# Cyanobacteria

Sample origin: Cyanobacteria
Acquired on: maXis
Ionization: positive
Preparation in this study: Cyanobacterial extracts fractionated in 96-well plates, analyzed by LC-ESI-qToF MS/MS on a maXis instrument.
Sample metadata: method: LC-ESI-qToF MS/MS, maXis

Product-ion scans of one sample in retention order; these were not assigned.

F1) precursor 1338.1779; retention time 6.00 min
m/e       Abundance
226.956   0.08
286.201   0.06
496.204   0.07
551.218   0.06
554.203   0.05
568.234   0.11
595.214   0.07
600.254   0.07
651.266   0.06
668.383   0.08
669.027   0.07
669.257   1.00
669.324   0.06
670.259   0.62
671.260   0.27
672.279   0.07
725.736   0.06
860.626   0.07
961.910   0.06
1114.748  0.07
1256.456  0.07
1262.197  0.07

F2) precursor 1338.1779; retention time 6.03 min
m/e       Abundance
268.958   0.05
443.290   0.05
524.245   0.05
534.221   0.05
551.221   0.04
568.221   0.09
625.248   0.04
627.245   0.04
640.107   0.04
654.280   0.05
669.256   1.00
669.360   0.08
670.258   0.62
671.264   0.15
788.308   0.04
838.812   0.04
865.167   0.05
904.118   0.05
950.079   0.04
996.998   0.05
1050.581  0.04
1177.304  0.05

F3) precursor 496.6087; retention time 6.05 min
m/e       Abundance
47.996    0.14
175.046   0.15
186.951   0.16
226.946   0.22
276.152   0.14
338.678   0.15
389.067   0.18
393.297   0.43
393.681   0.16
409.292   1.00
409.917   0.16
410.290   0.43
418.901   0.18
424.683   0.17
431.215   0.16
435.905   0.16
441.214   0.16
457.371   0.17
467.791   0.15
473.017   0.16
493.195   0.15
494.565   0.23

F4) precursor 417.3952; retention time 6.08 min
m/e       Abundance
132.067   0.41
158.067   0.30
162.090   0.28
177.124   0.39
188.109   0.28
204.190   0.29
205.120   1.00
206.123   0.52
242.091   0.32
242.971   0.37
258.121   0.30
263.895   0.34
269.053   0.29
307.116   0.34
319.079   0.31
321.144   0.28
345.174   0.40
351.108   0.34
352.179   0.39
359.929   0.28
378.260   0.30
415.236   0.37

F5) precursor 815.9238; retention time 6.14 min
m/e       Abundance
125.096   0.91
125.865   0.79
158.012   0.64
176.040   0.66
184.073   0.75
212.108   0.75
224.924   0.70
266.049   0.70
295.256   0.73
381.157   0.64
418.001   0.75
447.215   0.71
457.158   0.77
572.426   0.75
573.098   0.79
611.469   0.77
646.213   0.68
659.722   0.75
693.113   0.77
721.134   0.84
725.983   1.00
813.415   0.86

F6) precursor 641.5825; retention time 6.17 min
m/e       Abundance
439.220   0.16
446.252   0.21
465.231   0.20
478.239   0.32
491.205   0.50
492.255   0.17
501.228   0.37
502.225   0.29
509.178   0.17
519.192   0.23
519.228   0.21
536.235   0.28
537.245   0.19
539.224   0.23
541.247   0.30
542.250   0.17
554.256   0.53
555.251   0.22
556.237   0.17
629.285   0.19
639.249   0.17
639.407   1.00

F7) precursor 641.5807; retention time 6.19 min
m/e       Abundance
131.091   0.26
391.402   0.23
468.256   0.27
477.226   0.26
491.208   0.60
492.210   0.24
501.226   0.24
519.236   0.46
523.224   0.25
536.242   0.31
537.237   0.52
538.246   0.35
539.225   0.28
541.244   0.30
542.794   0.33
554.253   0.43
555.258   0.66
577.201   0.25
581.239   0.44
595.218   0.24
623.243   0.27
639.406   1.00

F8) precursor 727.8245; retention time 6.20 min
m/e       Abundance
133.979   0.75
147.114   0.71
184.176   0.83
199.099   0.93
216.017   0.88
250.094   0.97
287.097   1.00
320.880   0.80
366.176   0.71
374.262   0.93
407.106   0.73
437.531   0.85
469.100   0.78
499.240   0.71
524.251   0.75
542.341   0.71
549.225   0.83
568.225   0.69
583.341   0.73
645.262   0.69
724.380   0.73
726.090   0.69

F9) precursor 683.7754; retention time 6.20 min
m/e       Abundance
165.126   0.69
172.086   0.69
214.115   0.69
229.076   0.70
239.174   0.70
321.144   0.73
325.667   0.98
327.188   0.70
388.236   0.70
407.162   0.70
437.322   0.69
476.828   0.77
480.232   0.70
539.228   1.00
555.233   0.87
565.207   1.00
566.201   0.75
583.223   0.80
598.238   0.75
604.257   0.77
622.733   0.80
665.381   0.75

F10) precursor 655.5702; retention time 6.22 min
m/e       Abundance
110.934   0.20
117.051   0.21
226.951   0.40
293.064   0.19
309.205   0.20
311.933   0.20
387.209   0.23
414.716   0.20
429.799   0.23
477.154   0.19
523.234   0.39
530.103   0.19
534.221   0.20
551.220   0.26
554.220   0.22
566.211   0.19
568.234   1.00
569.232   0.47
594.243   0.20
624.248   0.21
645.960   0.19
653.263   0.33

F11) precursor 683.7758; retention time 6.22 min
m/e       Abundance
95.044    0.27
218.075   0.28
240.120   0.24
286.281   0.24
395.186   0.25
441.305   0.24
446.769   0.30
465.246   0.29
509.205   0.38
521.376   0.33
532.713   0.29
540.410   0.26
553.233   0.25
565.211   1.00
583.218   0.64
593.186   0.31
597.317   0.37
598.242   0.98
599.233   0.29
625.227   0.31
641.850   0.27
678.243   0.25

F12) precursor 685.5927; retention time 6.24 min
m/e       Abundance
509.215   0.04
553.238   0.05
565.209   0.13
566.210   0.04
584.219   0.04
598.240   0.23
599.244   0.09
601.238   0.04
653.224   0.04
683.434   1.00

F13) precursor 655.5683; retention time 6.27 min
m/e       Abundance
464.226   0.06
480.333   0.06
491.213   0.07
508.201   0.05
509.217   0.28
510.226   0.15
519.199   0.20
521.178   0.05
522.185   0.06
523.232   0.10
524.239   0.11
536.202   0.06
539.263   0.05
551.230   0.09
553.205   0.14
568.230   1.00
569.232   0.25
570.237   0.06
581.199   0.13
582.206   0.08
583.260   0.07
609.227   0.06

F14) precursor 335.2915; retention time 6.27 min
m/e       Abundance
136.932   0.50
142.021   0.54
161.066   0.67
180.030   0.56
186.149   0.53
209.087   0.64
210.115   0.73
233.114   0.61
243.157   0.70
244.123   1.00
257.064   0.64
258.281   0.66
262.117   0.66
280.217   0.57
292.125   0.76
303.137   0.63
305.219   0.53
332.224   0.79
333.077   0.76
333.142   0.79

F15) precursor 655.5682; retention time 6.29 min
m/e       Abundance
345.207   0.06
480.331   0.08
495.208   0.06
508.205   0.07
509.218   0.21
510.220   0.14
511.219   0.07
519.199   0.10
522.189   0.09
523.228   0.08
524.243   0.10
551.226   0.10
553.216   0.09
554.212   0.06
568.232   1.00
569.236   0.58
570.235   0.08
581.200   0.15
582.202   0.09
583.255   0.10
595.213   0.06
623.212   0.06

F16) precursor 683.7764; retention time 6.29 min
m/e       Abundance
158.964   0.56
169.103   0.52
199.094   0.95
253.124   0.58
257.157   0.54
276.112   0.54
305.115   0.60
314.275   0.67
336.145   0.57
351.105   0.49
478.834   0.51
507.481   0.51
532.158   0.51
551.202   0.49
556.205   0.54
565.213   1.00
566.637   0.55
567.278   0.62
567.989   0.52
598.237   0.80
642.844   0.51
654.296   0.51

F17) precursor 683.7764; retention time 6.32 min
m/e       Abundance
141.053   0.70
215.141   0.55
272.176   0.57
301.138   0.54
336.102   0.59
369.172   0.71
371.105   0.69
375.167   0.60
383.780   0.57
419.172   1.00
437.310   0.82
476.329   0.54
486.352   0.68
497.216   0.57
522.205   0.56
527.277   0.60
564.188   0.57
565.266   0.60
574.047   0.54
597.316   0.54
598.250   0.67
676.287   0.61

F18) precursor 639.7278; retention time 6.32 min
m/e       Abundance
116.068   0.67
171.065   0.64
186.082   0.74
215.088   0.94
243.123   0.84
258.154   0.61
335.127   1.00
340.872   0.82
357.159   0.62
432.816   0.63
458.022   0.58
477.194   0.59
491.197   0.61
503.237   0.62
504.711   0.63
508.217   0.63
519.212   0.72
552.317   0.69
553.294   0.78
577.207   0.62
629.790   0.96
638.046   0.65

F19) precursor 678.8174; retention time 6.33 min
m/e       Abundance
215.083   0.31
279.123   0.31
308.887   0.36
313.263   0.31
439.348   0.36
471.197   0.30
509.348   0.39
540.716   0.42
542.944   0.35
570.900   0.39
579.403   0.39
580.898   1.00
590.761   0.38
605.290   0.32
612.287   0.34
638.805   0.31
655.906   0.31
661.465   0.87
662.363   0.33
665.757   0.43
675.713   0.38
677.239   0.74

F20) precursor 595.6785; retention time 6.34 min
m/e       Abundance
120.985   0.91
149.073   0.84
154.095   0.91
199.133   0.89
229.920   0.95
235.078   0.80
240.172   0.98
258.140   0.89
318.205   0.84
331.179   1.00
341.257   0.82
343.064   0.86
349.183   0.98
353.244   0.86
424.851   0.88
432.671   0.79
465.504   0.88
501.024   0.79
509.264   0.88
568.268   0.86
578.248   0.86
582.212   0.91

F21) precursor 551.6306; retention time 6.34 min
m/e       Abundance
180.099   0.39
185.073   0.46
190.043   0.44
199.093   0.48
200.095   0.40
214.913   0.48
215.094   0.38
243.017   0.37
279.195   0.45
287.083   0.44
287.140   0.41
340.966   0.43
363.174   0.38
413.862   0.44
467.364   0.38
479.242   1.00
491.874   0.56
495.003   0.40
516.358   0.46
523.235   0.38
536.214   0.44
541.785   0.65

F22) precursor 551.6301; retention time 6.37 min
m/e       Abundance
110.034   0.69
120.080   0.76
127.040   0.70
128.046   0.65
162.975   0.66
185.077   0.73
193.119   0.63
256.860   0.68
288.915   1.00
335.091   0.79
353.139   0.72
353.307   0.63
400.675   0.79
414.822   0.65
465.245   0.87
467.257   0.66
490.736   0.65
492.203   0.86
499.489   0.68
517.589   0.72
533.250   0.69
535.698   0.79

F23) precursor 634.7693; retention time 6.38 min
m/e       Abundance
133.096   0.48
197.099   0.51
244.129   0.54
291.231   0.49
300.316   0.49
301.140   0.70
310.157   0.51
349.246   0.46
355.176   0.46
359.215   0.58
361.190   0.51
363.193   0.54
391.184   0.50
419.241   0.49
468.651   0.46
516.308   0.53
537.230   0.53
570.323   0.81
595.747   0.60
617.425   1.00
618.440   0.48
621.274   0.47

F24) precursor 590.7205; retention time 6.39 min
m/e       Abundance
171.080   0.34
171.117   0.41
199.094   0.32
209.047   0.32
220.937   0.47
240.228   0.41
247.198   0.45
301.136   0.39
313.175   0.34
314.123   0.38
317.110   0.32
335.121   0.38
347.171   0.33
379.918   0.36
393.866   0.43
457.009   0.38
520.749   0.35
523.268   0.34
552.186   0.36
568.278   0.38
573.403   1.00
588.833   0.38

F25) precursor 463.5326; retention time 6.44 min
m/e       Abundance
126.073   0.59
128.078   0.59
162.060   0.59
166.094   0.65
173.069   0.65
215.100   0.65
219.088   0.81
243.946   0.59
286.952   0.64
325.818   0.70
336.298   0.64
337.164   0.57
350.191   0.74
359.253   1.00
361.118   0.58
372.658   0.91
387.174   0.65
420.143   0.61
423.183   0.72
441.837   0.68
458.239   0.66
461.306   0.65

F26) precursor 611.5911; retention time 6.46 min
m/e       Abundance
284.114   0.46
299.117   0.53
303.095   0.49
360.891   0.49
363.671   0.58
370.778   0.49
404.912   0.47
418.888   0.49
432.761   0.50
492.072   0.48
495.231   0.67
497.325   0.49
510.261   0.80
543.216   0.60
561.453   0.46
568.259   0.84
569.321   0.47
583.254   0.74
594.271   0.49
596.262   1.00
597.275   0.95
598.294   0.50

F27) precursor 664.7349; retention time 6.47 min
m/e       Abundance
431.287   0.05
478.231   0.06
504.210   0.06
505.219   0.11
507.197   0.06
517.180   0.05
518.194   0.07
521.214   0.05
523.229   0.07
533.217   0.11
538.218   0.05
539.226   0.18
553.243   0.51
554.247   0.28
565.243   0.11
567.220   0.72
582.244   1.00
583.256   0.11
595.221   0.08
604.384   0.12
609.228   0.09
654.234   0.05

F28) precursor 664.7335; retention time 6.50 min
m/e       Abundance
430.293   0.07
481.220   0.06
509.247   0.07
511.230   0.07
518.195   0.06
523.229   0.08
533.216   0.13
535.193   0.10
537.248   0.12
539.228   0.13
540.233   0.07
550.212   0.06
553.242   0.69
554.249   0.17
564.240   0.06
565.243   0.14
567.222   0.80
568.224   0.08
582.245   1.00
583.249   0.09
595.216   0.07
609.236   0.11

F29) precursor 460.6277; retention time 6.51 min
m/e       Abundance
105.068   0.66
127.032   0.76
136.869   0.82
142.064   0.85
145.099   0.70
157.977   0.64
158.954   0.79
173.056   0.63
199.085   0.60
218.131   0.63
225.106   0.70
314.285   0.64
325.879   0.73
363.197   0.69
368.098   0.73
377.193   1.00
397.222   0.63
409.703   0.76
410.195   0.58
426.703   0.61
442.320   0.63
449.751   0.73

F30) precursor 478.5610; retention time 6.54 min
m/e       Abundance
111.043   0.21
205.116   0.19
211.034   0.22
236.159   0.22
271.145   0.18
271.214   0.24
300.151   0.22
358.273   0.19
392.119   0.20
395.319   0.20
399.092   0.19
399.215   0.19
415.207   0.23
417.176   0.20
434.259   1.00
434.307   0.22
435.247   0.54
443.067   0.19
449.286   0.37
450.313   0.23
475.817   0.23
476.285   0.19

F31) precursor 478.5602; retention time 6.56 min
m/e       Abundance
110.114   0.31
149.056   0.32
205.123   0.43
211.042   0.31
212.032   0.36
247.139   0.30
258.118   0.36
280.077   0.34
309.863   0.40
314.045   0.32
333.004   0.40
339.154   0.37
374.046   0.43
389.240   0.43
397.163   0.42
398.810   0.45
424.699   0.38
434.260   1.00
435.262   0.65
436.265   0.49
449.278   0.45
476.325   0.34

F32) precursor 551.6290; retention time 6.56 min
m/e       Abundance
134.007   0.57
138.925   0.62
171.059   0.59
205.118   0.62
237.034   0.49
256.118   0.50
288.924   0.50
357.313   1.00
419.039   0.66
465.169   0.55
469.333   0.92
472.870   0.54
484.270   0.50
506.218   0.53
507.259   0.61
519.193   0.51
520.203   1.00
524.219   0.61
535.353   0.64
537.422   0.53
548.349   0.62
549.244   0.92

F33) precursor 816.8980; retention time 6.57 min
m/e       Abundance
130.086   0.29
151.106   0.31
158.964   0.38
165.096   0.30
205.119   1.00
267.094   0.29
292.220   0.31
380.182   0.34
382.159   0.30
439.302   0.40
489.397   0.31
490.243   0.40
493.159   0.32
517.132   0.32
551.265   0.36
559.240   0.34
622.827   0.33
629.300   0.30
682.323   0.33
713.466   0.67
714.473   0.50
782.019   0.30

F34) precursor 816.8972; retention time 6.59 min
m/e       Abundance
134.064   0.12
205.120   1.00
206.123   0.48
267.111   0.13
300.241   0.13
305.170   0.12
372.183   0.15
419.188   0.21
453.184   0.13
493.376   0.12
519.266   0.20
570.813   0.12
600.380   0.12
604.355   0.12
671.178   0.12
681.429   0.12
713.452   0.48
714.470   0.16
717.084   0.13
759.457   0.22
788.135   0.13
792.784   0.12

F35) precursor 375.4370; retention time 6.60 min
m/e       Abundance
133.098   0.78
140.916   0.75
155.087   0.85
173.130   0.69
178.094   0.66
206.120   0.78
225.160   0.62
235.102   0.85
251.092   0.55
260.069   0.74
284.960   0.58
303.191   0.51
313.126   0.69
330.124   0.57
332.191   0.63
365.925   0.83
366.142   1.00
373.237   0.72

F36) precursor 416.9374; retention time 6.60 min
m/e       Abundance
165.093   0.40
195.152   0.42
237.062   0.45
293.140   0.39
294.965   0.39
297.274   0.45
308.674   0.41
310.126   0.47
316.136   0.39
331.101   0.47
333.175   0.41
340.197   0.63
358.210   0.47
358.718   0.42
360.706   0.53
380.904   0.45
394.720   0.42
400.711   1.00
401.223   0.77
401.720   0.57
415.000   0.41
415.223   0.56

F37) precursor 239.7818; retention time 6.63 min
m/e       Abundance
137.069   0.23
147.078   0.21
150.080   0.23
151.084   0.21
154.060   0.20
157.083   0.24
157.183   0.25
162.974   0.32
165.102   0.26
176.090   0.23
180.985   0.21
189.091   0.23
196.101   0.22
205.124   0.45
212.072   0.25
212.212   0.24
215.065   0.23
215.091   0.21
218.128   1.00
221.982   0.23
225.143   0.64
227.903   0.25

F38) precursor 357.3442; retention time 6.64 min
m/e       Abundance
186.051   0.07
186.098   0.07
201.154   0.08
208.983   0.06
229.076   0.06
239.135   0.09
250.107   0.08
267.134   1.00
268.135   0.17
279.189   0.07
285.148   0.05
286.140   0.09
287.087   0.07
288.927   0.11
289.929   0.08
291.129   0.09
297.183   0.08
303.317   0.10
323.083   0.08
336.145   0.10
353.195   0.08
355.107   0.07

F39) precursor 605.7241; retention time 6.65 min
m/e       Abundance
189.161   0.69
205.115   0.69
245.131   0.72
251.102   0.69
257.173   0.62
269.173   0.66
277.171   0.69
289.133   0.80
297.098   0.69
301.106   0.66
335.197   0.78
337.058   1.00
352.653   0.62
400.158   0.68
440.699   0.62
481.357   0.71
523.413   0.66
549.248   0.71
549.789   0.82
553.200   0.69
562.840   0.85
591.225   0.66

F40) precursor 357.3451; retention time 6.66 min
m/e       Abundance
113.020   0.07
127.069   0.07
135.078   0.07
200.962   0.07
204.828   0.07
229.082   0.07
253.739   0.07
263.798   0.07
267.049   0.09
267.134   1.00
268.139   0.18
269.141   0.08
283.257   0.07
285.143   0.15
291.099   0.09
302.192   0.07
313.126   0.09
328.117   0.08
339.316   0.10
355.105   0.07
355.229   0.07
355.281   0.12

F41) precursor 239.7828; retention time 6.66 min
m/e       Abundance
111.112   0.47
143.031   0.43
143.076   0.55
158.967   0.55
159.085   0.50
159.957   0.43
167.075   0.52
174.079   0.53
180.062   0.49
182.043   0.46
182.092   1.00
183.033   0.48
190.107   0.54
195.102   0.42
198.208   0.46
198.990   0.49
203.098   0.50
204.120   0.57
218.135   0.56
220.961   0.43
225.142   0.81
226.156   0.50

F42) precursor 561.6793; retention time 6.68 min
m/e       Abundance
263.184   0.60
288.136   0.74
288.918   1.00
292.163   0.58
340.703   0.71
347.075   0.79
350.889   0.57
393.117   0.78
411.308   0.56
419.459   0.64
421.238   0.64
436.279   0.60
451.441   0.85
465.178   0.61
493.230   0.58
495.801   0.61
519.923   0.64
533.233   0.57
557.374   0.71
559.349   0.61
559.462   0.58
559.556   0.57

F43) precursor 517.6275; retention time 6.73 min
m/e       Abundance
213.158   0.69
248.941   0.56
249.088   0.68
268.097   0.52
272.195   0.64
293.706   0.53
319.204   0.52
319.233   0.57
328.968   0.64
349.120   1.00
367.209   0.55
378.783   0.53
416.201   0.64
425.167   0.59
439.227   0.59
440.208   0.57
460.337   0.59
501.279   0.59
503.344   0.56
514.309   0.65
515.139   0.59
515.310   0.56

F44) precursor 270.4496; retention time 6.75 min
m/e       Abundance
111.047   1.00
137.131   0.55
139.110   0.54
158.964   0.80
184.078   0.54
194.930   0.93
199.110   0.59
212.073   0.83
219.049   0.54
224.909   0.54
228.132   0.54
229.208   0.58
247.007   0.64
254.255   0.54
268.162   0.58
268.260   0.64

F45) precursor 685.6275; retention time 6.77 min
m/e       Abundance
128.956   0.06
240.123   0.08
347.078   0.07
483.241   0.06
489.192   0.06
513.239   0.07
518.193   0.06
533.209   0.06
553.245   0.28
554.249   0.12
567.222   0.21
568.225   0.10
569.220   0.07
582.247   0.35
583.255   0.23
584.256   0.07
585.263   0.06
587.771   0.06
597.283   0.06
667.796   0.06
683.270   1.00
683.432   0.11

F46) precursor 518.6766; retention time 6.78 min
m/e       Abundance
171.114   0.50
192.932   0.42
194.929   0.41
205.079   0.40
219.069   0.45
239.057   0.47
259.937   0.43
310.228   0.40
319.204   0.43
335.226   0.54
338.107   0.43
398.953   0.42
439.256   0.44
442.301   0.40
458.213   0.43
460.811   0.54
462.348   0.88
463.366   0.48
476.781   0.54
506.670   0.48
515.328   1.00
516.784   0.45

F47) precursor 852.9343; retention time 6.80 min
m/e       Abundance
226.952   0.20
277.264   0.18
380.164   0.31
434.743   0.17
457.039   0.20
487.269   0.18
495.322   0.21
548.214   0.18
572.188   0.18
588.410   0.19
675.288   0.18
678.414   1.00
679.426   0.65
720.121   0.18
764.859   0.21
768.060   0.19
776.975   0.17
780.493   0.19
788.906   0.21
808.005   0.23
811.447   0.19
837.476   0.17

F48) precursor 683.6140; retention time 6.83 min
m/e       Abundance
495.241   0.09
505.222   0.11
511.231   0.08
523.238   0.10
533.214   0.20
539.224   0.25
540.228   0.18
553.244   0.40
554.247   0.38
554.324   0.10
555.248   0.13
565.242   0.16
566.254   0.07
567.223   0.51
568.225   0.28
569.226   0.09
582.246   1.00
583.250   0.62
584.247   0.08
612.276   0.08
626.239   0.07
651.260   0.08

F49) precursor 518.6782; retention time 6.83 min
m/e       Abundance
108.052   0.46
202.030   0.34
235.127   0.37
270.275   0.34
302.829   0.37
318.201   0.31
325.129   0.33
361.213   0.40
382.148   0.37
392.258   0.35
403.189   0.48
416.205   0.34
438.201   0.34
442.485   0.33
450.342   0.39
453.184   0.34
462.217   0.35
462.361   1.00
464.380   0.34
484.235   0.37
497.583   0.42
515.319   0.33

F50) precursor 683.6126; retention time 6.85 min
m/e       Abundance
262.126   0.14
287.204   0.15
356.234   0.14
503.316   0.14
504.217   0.20
527.276   0.17
534.227   0.20
535.194   0.19
539.227   0.24
549.211   0.15
553.242   0.28
554.247   0.30
565.244   0.19
567.222   0.45
568.234   0.18
572.721   0.14
577.449   0.14
581.235   0.14
582.246   1.00
583.249   0.28
595.229   0.26
619.291   0.14

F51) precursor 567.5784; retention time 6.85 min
m/e       Abundance
121.991   0.23
188.978   0.19
248.840   0.23
265.208   0.19
267.088   0.26
286.002   0.19
294.934   0.23
314.828   0.19
364.016   0.18
409.233   0.19
436.208   0.21
479.245   0.21
493.181   0.19
494.265   0.54
495.268   0.29
509.239   0.32
526.353   0.20
531.244   0.19
538.244   0.19
559.235   0.21
564.342   0.19
565.366   1.00

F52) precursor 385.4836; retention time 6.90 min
m/e       Abundance
107.966   0.78
180.059   0.65
219.214   0.97
237.209   0.70
247.076   0.75
266.182   0.75
279.275   0.67
280.241   0.68
305.052   0.67
305.157   0.68
309.937   0.68
311.108   1.00
325.215   0.87
329.203   0.67
329.824   0.70
331.173   0.73
345.080   0.68
346.093   0.70
365.233   0.88
366.119   0.82
371.856   0.85
383.192   0.77

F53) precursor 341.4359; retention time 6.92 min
m/e       Abundance
133.096   0.78
146.100   0.57
207.111   1.00
208.949   0.62
215.108   0.57
221.988   0.74
229.088   0.81
238.814   0.72
239.239   0.75
262.046   0.62
274.117   0.75
275.085   0.85
275.124   0.66
277.214   0.62
281.024   0.65
291.236   0.62
294.128   0.78
303.096   0.78
303.158   0.59
320.096   0.59
339.260   0.82
339.308   0.59

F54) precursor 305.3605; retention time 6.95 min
m/e       Abundance
78.924    0.40
111.022   0.25
141.091   0.25
144.091   0.24
145.096   0.35
179.150   0.28
194.033   0.30
225.225   0.27
238.107   0.32
241.067   0.34
247.890   0.24
252.105   1.00
255.176   0.26
261.994   0.28
269.095   0.35
269.898   0.37
275.198   0.27
286.039   0.24
287.201   0.25
303.135   0.26
303.222   0.25
303.258   0.27

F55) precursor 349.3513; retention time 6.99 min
m/e       Abundance
135.078   0.19
149.132   0.16
152.076   0.17
166.056   0.18
177.087   0.21
178.095   0.17
216.090   0.18
216.884   0.16
217.119   0.17
218.125   1.00
219.131   0.22
221.112   0.16
229.154   0.18
248.975   0.17
251.115   0.16
252.109   0.23
259.124   0.34
270.317   0.35
306.907   0.16
309.217   0.16
318.213   0.16
347.218   0.42

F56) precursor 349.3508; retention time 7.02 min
m/e       Abundance
98.991    0.38
121.044   0.40
167.037   0.39
171.148   0.48
179.102   0.43
217.115   0.46
218.123   0.99
227.084   0.47
244.275   0.45
253.064   0.36
257.183   0.40
259.129   0.84
265.199   0.35
269.177   0.33
273.184   0.34
278.116   0.34
302.175   0.36
321.159   0.35
331.666   0.42
333.135   0.35
343.190   0.38
347.217   1.00

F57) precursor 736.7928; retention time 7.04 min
m/e       Abundance
114.055   0.10
226.951   0.09
227.951   0.10
288.920   0.09
378.171   0.09
400.887   0.10
430.293   0.12
431.294   0.09
484.302   0.12
502.312   1.00
503.312   0.26
504.315   0.11
562.387   0.13
571.279   0.09
604.380   0.14
608.392   0.11
624.208   0.10
624.273   0.11
676.403   0.29
677.396   0.13
687.592   0.10
733.383   0.14

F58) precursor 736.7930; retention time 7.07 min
m/e       Abundance
215.088   0.09
333.229   0.10
372.220   0.09
397.781   0.09
417.131   0.09
430.290   0.48
463.332   0.10
482.248   0.10
485.299   0.11
502.311   1.00
503.315   0.49
504.302   0.13
562.336   0.21
604.381   0.23
605.393   0.12
634.852   0.09
666.351   0.09
676.404   0.56
677.410   0.16
733.239   0.17
733.417   0.09
735.237   0.16

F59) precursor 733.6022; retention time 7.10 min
m/e       Abundance
412.285   0.07
430.292   0.20
431.295   0.05
463.333   0.05
480.334   0.12
481.327   0.04
484.294   0.07
502.312   1.00
503.316   0.28
516.319   0.04
562.331   0.11
563.336   0.08
587.182   0.04
604.379   0.18
605.381   0.07
676.399   0.28
677.405   0.14
678.409   0.04

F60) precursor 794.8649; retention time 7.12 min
m/e       Abundance
146.107   0.12
166.133   0.11
308.140   0.14
324.138   0.17
325.147   0.12
380.168   0.23
381.162   0.15
428.167   0.11
437.285   0.13
451.166   0.10
562.373   0.16
608.373   0.14
616.381   0.17
617.372   0.11
625.855   0.11
634.390   1.00
635.390   0.52
636.396   0.28
704.428   0.12
705.785   0.10
722.438   0.27
775.921   0.11

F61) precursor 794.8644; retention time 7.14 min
m/e       Abundance
133.103   0.10
134.094   0.11
298.236   0.11
308.145   0.18
309.149   0.13
313.284   0.10
380.166   0.36
438.293   0.13
448.288   0.13
452.177   0.11
472.359   0.10
476.867   0.10
544.357   0.17
563.375   0.10
616.382   0.13
634.389   1.00
635.394   0.28
636.414   0.16
637.417   0.15
717.878   0.11
776.451   0.11
783.945   0.12

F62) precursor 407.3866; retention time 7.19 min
m/e       Abundance
189.051   0.41
189.085   0.05
190.063   0.07
205.119   0.05
205.193   0.05
223.054   0.05
226.090   0.05
229.094   0.06
241.119   1.00
242.121   0.24
243.118   0.05
259.130   0.07
274.050   0.06
298.059   0.05
299.049   0.05
309.211   0.05
326.095   0.06
327.055   0.05
346.201   0.05
347.082   0.07
405.081   0.05
405.175   0.05

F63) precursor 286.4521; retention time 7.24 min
m/e       Abundance
95.031    0.11
101.083   0.15
109.135   0.12
208.067   0.16
210.090   0.11
211.083   0.17
219.001   0.11
226.170   0.11
227.111   0.13
229.103   0.15
233.111   0.12
234.115   0.12
240.145   0.15
243.132   0.14
249.918   0.12
255.111   0.13
260.105   0.12
268.295   0.22
269.108   0.13
270.114   0.13
284.290   0.21
284.331   1.00
